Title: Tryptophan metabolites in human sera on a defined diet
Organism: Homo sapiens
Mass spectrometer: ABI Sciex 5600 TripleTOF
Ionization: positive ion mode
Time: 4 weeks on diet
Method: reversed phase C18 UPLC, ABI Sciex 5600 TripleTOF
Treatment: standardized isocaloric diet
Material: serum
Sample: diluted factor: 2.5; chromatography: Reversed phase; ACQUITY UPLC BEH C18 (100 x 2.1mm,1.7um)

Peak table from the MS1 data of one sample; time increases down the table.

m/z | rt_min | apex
128.997 | 1.38 | 4.8e1
355.108 | 1.42 | 1.3e2
374.113 | 1.42 | 8.8e1
279.191 | 1.42 | 7.9e1
192.177 | 1.42 | 7.7e1
160.110 | 1.42 | 6.3e1
185.207 | 1.42 | 6.0e1
281.953 | 1.42 | 5.1e1
155.099 | 1.46 | 8.8e1
186.131 | 1.46 | 8.8e1
131.130 | 1.46 | 6.9e1
301.178 | 1.46 | 5.1e1
158.168 | 1.46 | 4.6e1
171.165 | 1.46 | 4.5e1
135.091 | 1.46 | 4.2e1
236.194 | 1.46 | 3.1e1
186.077 | 1.50 | 6.8e2
267.088 | 1.50 | 6.7e2
269.118 | 1.50 | 5.6e2
225.282 | 1.50 | 5.1e2
352.350 | 1.50 | 4.3e2
113.044 | 1.50 | 4.3e2
465.501 | 1.50 | 4.1e2
307.079 | 1.50 | 4.0e2
154.098 | 1.50 | 3.6e2
253.145 | 1.50 | 3.3e2
341.133 | 1.50 | 3.1e2
241.279 | 1.50 | 2.7e2
219.198 | 1.50 | 2.5e2
256.996 | 1.50 | 2.4e2
313.177 | 1.50 | 2.4e2
116.080 | 1.50 | 2.3e2
369.393 | 1.50 | 2.3e2
339.308 | 1.50 | 2.0e2
205.108 | 1.50 | 2.0e2
163.128 | 1.50 | 1.8e2
155.097 | 1.50 | 1.7e2
141.178 | 1.50 | 1.7e2
114.101 | 1.50 | 1.7e2
155.194 | 1.50 | 1.6e2
113.117 | 1.50 | 1.5e2
121.110 | 1.50 | 1.5e2
381.323 | 1.50 | 1.4e2
221.178 | 1.50 | 1.3e2
432.292 | 1.50 | 1.3e2
131.702 | 1.50 | 1.2e2
115.097 | 1.50 | 1.2e2
142.099 | 1.50 | 1.1e2
156.091 | 1.50 | 1.0e2
109.111 | 1.50 | 9.9e1
184.149 | 1.50 | 9.5e1
202.128 | 1.50 | 8.5e1
100.120 | 1.50 | 8.5e1
183.123 | 1.50 | 8.1e1
182.080 | 1.50 | 8.1e1
162.071 | 1.50 | 7.7e1
146.094 | 1.50 | 7.3e1
81.075 | 1.50 | 7.1e1
95.093 | 1.50 | 6.9e1
184.081 | 1.50 | 6.8e1
107.094 | 1.50 | 6.2e1
185.148 | 1.50 | 6.1e1
121.039 | 1.50 | 6.1e1
392.330 | 1.50 | 6.0e1
97.109 | 1.50 | 5.9e1
93.077 | 1.50 | 5.8e1
83.091 | 1.50 | 5.5e1
101.068 | 1.50 | 5.0e1
123.091 | 1.50 | 4.4e1
209.176 | 1.50 | 4.3e1
204.143 | 1.50 | 4.3e1
376.108 | 1.50 | 3.9e1
351.342 | 1.54 | 1.1e2
306.113 | 1.54 | 1.1e2
271.295 | 1.54 | 1.0e2
194.138 | 1.54 | 8.4e1
171.100 | 1.54 | 6.6e1
230.129 | 1.54 | 6.0e1
153.106 | 1.54 | 5.9e1
211.132 | 1.54 | 5.7e1
172.150 | 1.54 | 5.1e1
214.132 | 1.54 | 4.0e1
161.112 | 1.54 | 3.5e1
181.071 | 1.57 | 2.4e2
193.143 | 1.57 | 2.2e2
143.047 | 1.57 | 1.5e2
132.078 | 1.57 | 1.2e2
156.118 | 1.57 | 1.2e2
129.067 | 1.57 | 1.2e2
111.053 | 1.57 | 1.1e2
167.125 | 1.57 | 1.1e2
158.133 | 1.57 | 9.5e1
159.128 | 1.57 | 9.3e1
163.092 | 1.57 | 8.6e1
224.095 | 1.57 | 7.5e1
256.293 | 1.57 | 6.3e1
358.241 | 1.57 | 6.1e1
140.083 | 1.57 | 5.9e1
146.072 | 1.57 | 4.8e1
199.162 | 1.57 | 4.3e1
198.096 | 1.57 | 4.3e1
134.084 | 1.57 | 3.5e1
152.071 | 1.61 | 3.1e2
284.130 | 1.61 | 1.4e2
101.031 | 1.61 | 9.8e1
129.029 | 1.61 | 9.1e1
111.017 | 1.61 | 9.0e1
166.103 | 1.61 | 6.0e1
145.147 | 1.61 | 3.8e1
183.094 | 1.61 | 3.7e1
178.141 | 1.61 | 3.2e1
235.195 | 1.65 | 1.1e2
214.167 | 1.65 | 4.1e1
110.069 | 1.69 | 1.7e2
139.015 | 1.69 | 1.2e2
270.310 | 1.69 | 7.5e1
74.065 | 1.69 | 7.3e1
162.093 | 1.69 | 6.5e1
177.073 | 1.69 | 5.0e1
99.087 | 1.69 | 4.3e1
173.148 | 1.69 | 3.7e1
133.040 | 1.69 | 3.6e1
280.126 | 1.69 | 3.5e1
56.015 | 1.69 | 3.3e1
163.054 | 1.69 | 2.7e1
136.052 | 1.73 | 4.4e2
146.040 | 1.73 | 2.1e2
297.293 | 1.73 | 1.8e2
150.944 | 1.73 | 1.5e2
127.159 | 1.73 | 1.4e2
234.117 | 1.73 | 1.3e2
230.164 | 1.73 | 1.2e2
87.051 | 1.73 | 1.1e2
355.113 | 1.73 | 9.3e1
229.093 | 1.73 | 8.7e1
103.046 | 1.73 | 7.9e1
145.116 | 1.73 | 4.9e1
170.115 | 1.73 | 4.3e1
100.047 | 1.73 | 4.0e1
189.980 | 1.73 | 3.4e1
176.108 | 1.73 | 3.3e1
154.063 | 1.77 | 1.1e2
139.051 | 1.77 | 6.4e1
128.119 | 1.77 | 3.1e1
258.160 | 1.80 | 1.0e2
152.085 | 1.80 | 1.0e2
97.036 | 1.80 | 9.9e1
141.107 | 1.80 | 8.1e1
192.180 | 1.80 | 6.6e1
108.091 | 1.80 | 4.9e1
88.119 | 1.80 | 3.9e1
173.095 | 1.84 | 1.7e2
107.915 | 1.84 | 1.5e2
90.061 | 1.84 | 1.3e2
147.057 | 1.84 | 7.5e1
156.080 | 1.84 | 6.9e1
235.120 | 1.84 | 6.6e1
159.059 | 1.84 | 5.9e1
88.082 | 1.84 | 5.1e1
168.117 | 1.84 | 5.1e1
115.062 | 1.84 | 5.0e1
175.056 | 1.84 | 4.9e1
121.074 | 1.84 | 3.6e1
79.059 | 1.84 | 2.9e1
465.496 | 1.88 | 7.1e2
353.359 | 1.88 | 6.0e2
148.946 | 1.88 | 4.2e2
369.393 | 1.88 | 3.7e2
192.052 | 1.88 | 3.4e2
371.143 | 1.88 | 3.0e2
313.177 | 1.88 | 2.9e2
384.348 | 1.88 | 2.9e2
128.079 | 1.88 | 2.7e2
169.113 | 1.88 | 2.7e2
253.208 | 1.88 | 2.3e2
141.177 | 1.88 | 2.3e2
203.992 | 1.88 | 2.2e2
335.164 | 1.88 | 2.1e2
187.079 | 1.88 | 2.0e2
220.205 | 1.88 | 2.0e2
141.081 | 1.88 | 1.9e2
100.083 | 1.88 | 1.9e2
113.142 | 1.88 | 1.9e2
59.052 | 1.88 | 1.7e2
355.151 | 1.88 | 1.7e2
138.066 | 1.88 | 1.7e2
114.064 | 1.88 | 1.6e2
98.068 | 1.88 | 1.6e2
126.066 | 1.88 | 1.4e2
99.125 | 1.88 | 1.4e2
137.934 | 1.88 | 1.2e2
160.113 | 1.88 | 1.1e2
205.217 | 1.88 | 1.1e2
223.088 | 1.88 | 1.1e2
151.125 | 1.88 | 1.0e2
85.107 | 1.88 | 9.2e1
97.072 | 1.88 | 8.7e1
148.051 | 1.88 | 8.6e1
125.998 | 1.88 | 5.4e1
113.069 | 1.88 | 5.0e1
81.039 | 1.88 | 4.7e1
167.122 | 1.88 | 4.5e1
55.057 | 1.88 | 2.6e1
146.948 | 1.96 | 5.8e1
143.119 | 1.96 | 5.6e1
197.146 | 1.96 | 3.8e1
73.069 | 1.96 | 2.6e1
133.941 | 2.03 | 2.6e2
131.941 | 2.03 | 2.5e2
176.945 | 2.03 | 7.0e1
124.050 | 2.03 | 6.9e1
119.098 | 2.03 | 4.4e1
71.053 | 2.03 | 3.1e1
168.911 | 2.03 | 2.2e1
367.193 | 2.07 | 2.1e2
146.041 | 2.07 | 1.5e2
162.074 | 2.11 | 3.8e2
167.072 | 2.11 | 2.6e2
145.046 | 2.11 | 1.3e2
219.125 | 2.11 | 6.9e1
112.049 | 2.11 | 4.0e1
135.939 | 2.15 | 1.7e2
230.129 | 2.15 | 1.3e2
155.122 | 2.15 | 8.5e1
117.066 | 2.15 | 8.4e1
150.035 | 2.15 | 7.2e1
102.100 | 2.15 | 6.3e1
180.085 | 2.15 | 3.9e1
241.278 | 2.19 | 2.5e2
94.072 | 2.19 | 2.2e2
180.119 | 2.19 | 1.7e2
85.035 | 2.19 | 1.3e2
279.123 | 2.19 | 1.2e2
201.977 | 2.19 | 1.2e2
143.046 | 2.19 | 1.1e2
108.054 | 2.19 | 6.0e1
183.096 | 2.19 | 5.7e1
147.042 | 2.19 | 4.6e1
352.353 | 2.23 | 7.2e2
173.095 | 2.23 | 5.8e2
155.017 | 2.23 | 2.9e2
157.980 | 2.23 | 2.5e2
371.144 | 2.23 | 2.4e2
115.974 | 2.23 | 2.1e2
271.291 | 2.23 | 2.1e2
203.073 | 2.23 | 2.0e2
175.994 | 2.23 | 1.9e2
98.992 | 2.23 | 1.8e2
145.063 | 2.23 | 1.7e2
153.001 | 2.23 | 1.6e2
99.125 | 2.23 | 1.2e2
369.394 | 2.23 | 1.2e2
113.142 | 2.23 | 1.1e2
202.975 | 2.23 | 1.0e2
223.088 | 2.23 | 9.6e1
141.082 | 2.23 | 9.6e1
116.081 | 2.23 | 9.1e1
281.080 | 2.23 | 8.1e1
127.159 | 2.23 | 7.3e1
125.001 | 2.23 | 7.2e1
115.049 | 2.23 | 6.5e1
171.161 | 2.23 | 5.3e1
160.148 | 2.23 | 5.1e1
61.043 | 2.26 | 3.6e2
60.048 | 2.26 | 1.8e2
181.115 | 2.26 | 5.3e1
167.048 | 2.26 | 5.0e1
171.116 | 2.26 | 4.8e1
200.976 | 2.26 | 4.5e1
221.177 | 2.26 | 4.3e1
91.061 | 2.34 | 6.7e2
79.060 | 2.34 | 6.2e2
77.044 | 2.34 | 5.3e2
93.077 | 2.34 | 4.4e2
148.090 | 2.34 | 4.0e2
175.025 | 2.34 | 3.7e2
105.078 | 2.34 | 2.4e2
159.059 | 2.34 | 3.4e1
183.132 | 2.38 | 1.9e2
381.324 | 2.38 | 1.7e2
351.345 | 2.38 | 1.1e2
171.097 | 2.38 | 1.1e2
281.084 | 2.38 | 1.1e2
123.127 | 2.38 | 5.5e1
101.068 | 2.46 | 3.5e2
142.099 | 2.46 | 1.1e2
113.069 | 2.46 | 9.9e1
83.055 | 2.46 | 9.7e1
217.882 | 2.46 | 5.4e1
175.131 | 2.46 | 5.0e1
158.169 | 2.46 | 3.9e1
225.281 | 2.49 | 3.6e2
279.163 | 2.49 | 3.1e2
465.502 | 2.49 | 2.4e2
190.952 | 2.49 | 2.0e2
249.080 | 2.49 | 1.7e2
341.133 | 2.49 | 1.6e2
218.129 | 2.49 | 1.3e2
144.079 | 2.49 | 1.1e2
155.194 | 2.49 | 1.0e2
279.188 | 2.49 | 1.0e2
153.070 | 2.49 | 9.8e1
124.050 | 2.49 | 8.5e1
355.111 | 2.49 | 8.2e1
258.915 | 2.49 | 7.3e1
139.124 | 2.49 | 7.1e1
171.082 | 2.49 | 6.7e1
200.111 | 2.49 | 6.4e1
109.074 | 2.49 | 5.9e1
177.070 | 2.49 | 5.9e1
392.331 | 2.49 | 5.5e1
257.274 | 2.49 | 4.7e1
243.110 | 2.53 | 4.3e2
167.085 | 2.53 | 3.6e2
139.088 | 2.53 | 2.4e2
182.099 | 2.53 | 1.8e2
203.073 | 2.53 | 1.7e2
125.071 | 2.53 | 1.1e2
235.195 | 2.53 | 1.1e2
234.115 | 2.53 | 1.0e2
211.079 | 2.53 | 1.0e2
202.972 | 2.53 | 9.9e1
293.886 | 2.53 | 7.7e1
154.102 | 2.53 | 7.7e1
180.121 | 2.53 | 7.1e1
196.931 | 2.53 | 6.9e1
223.932 | 2.53 | 5.6e1
125.996 | 2.53 | 5.0e1
188.110 | 2.53 | 5.0e1
119.098 | 2.53 | 4.9e1
133.114 | 2.53 | 4.4e1
130.019 | 2.53 | 3.5e1
171.012 | 2.57 | 1.5e2
145.968 | 2.57 | 1.5e2
97.073 | 2.57 | 8.6e1
183.081 | 2.57 | 5.0e1
150.036 | 2.57 | 3.8e1
71.934 | 2.61 | 1.8e2
129.065 | 2.61 | 1.2e2
69.017 | 2.61 | 4.2e1
89.946 | 2.65 | 6.4e2
185.098 | 2.65 | 4.5e2
98.969 | 2.65 | 3.6e2
99.977 | 2.65 | 3.1e2
128.962 | 2.65 | 3.0e2
250.063 | 2.65 | 2.3e2
215.149 | 2.65 | 1.9e2
155.097 | 2.65 | 1.8e2
128.982 | 2.65 | 1.6e2
133.940 | 2.65 | 1.6e2
172.114 | 2.65 | 1.4e2
167.934 | 2.65 | 1.4e2
135.056 | 2.65 | 1.4e2
118.132 | 2.65 | 1.3e2
102.063 | 2.65 | 1.2e2
147.057 | 2.65 | 1.2e2
147.126 | 2.65 | 1.1e2
369.357 | 2.65 | 1.0e2
163.125 | 2.65 | 9.2e1
111.126 | 2.65 | 9.0e1
151.126 | 2.65 | 8.9e1
150.943 | 2.65 | 8.8e1
262.884 | 2.65 | 8.0e1
201.094 | 2.65 | 7.6e1
181.066 | 2.65 | 7.3e1
116.984 | 2.65 | 7.3e1
170.133 | 2.65 | 6.5e1
115.061 | 2.65 | 4.8e1
107.095 | 2.65 | 4.7e1
83.945 | 2.65 | 3.3e1
162.073 | 2.69 | 3.0e2
110.018 | 2.69 | 1.0e2
165.070 | 2.69 | 7.3e1
72.085 | 2.69 | 6.1e1
183.122 | 2.69 | 5.3e1
152.084 | 2.69 | 5.0e1
121.110 | 2.69 | 4.0e1
205.107 | 2.72 | 2.1e2
84.965 | 2.72 | 2.1e2
371.355 | 2.72 | 1.7e2
175.994 | 2.72 | 1.5e2
130.098 | 2.72 | 1.5e2
135.958 | 2.72 | 1.2e2
274.044 | 2.72 | 1.2e2
277.248 | 2.72 | 1.1e2
128.072 | 2.72 | 1.0e2
172.995 | 2.72 | 1.0e2
170.097 | 2.72 | 9.9e1
103.964 | 2.72 | 9.7e1
115.097 | 2.72 | 9.1e1
183.096 | 2.72 | 8.6e1
221.137 | 2.72 | 8.5e1
126.971 | 2.72 | 8.2e1
197.980 | 2.72 | 6.2e1
97.109 | 2.72 | 3.8e1
169.114 | 2.76 | 7.2e2
117.945 | 2.76 | 7.0e2
100.964 | 2.76 | 1.7e2
141.001 | 2.76 | 1.5e2
327.116 | 2.76 | 6.6e1
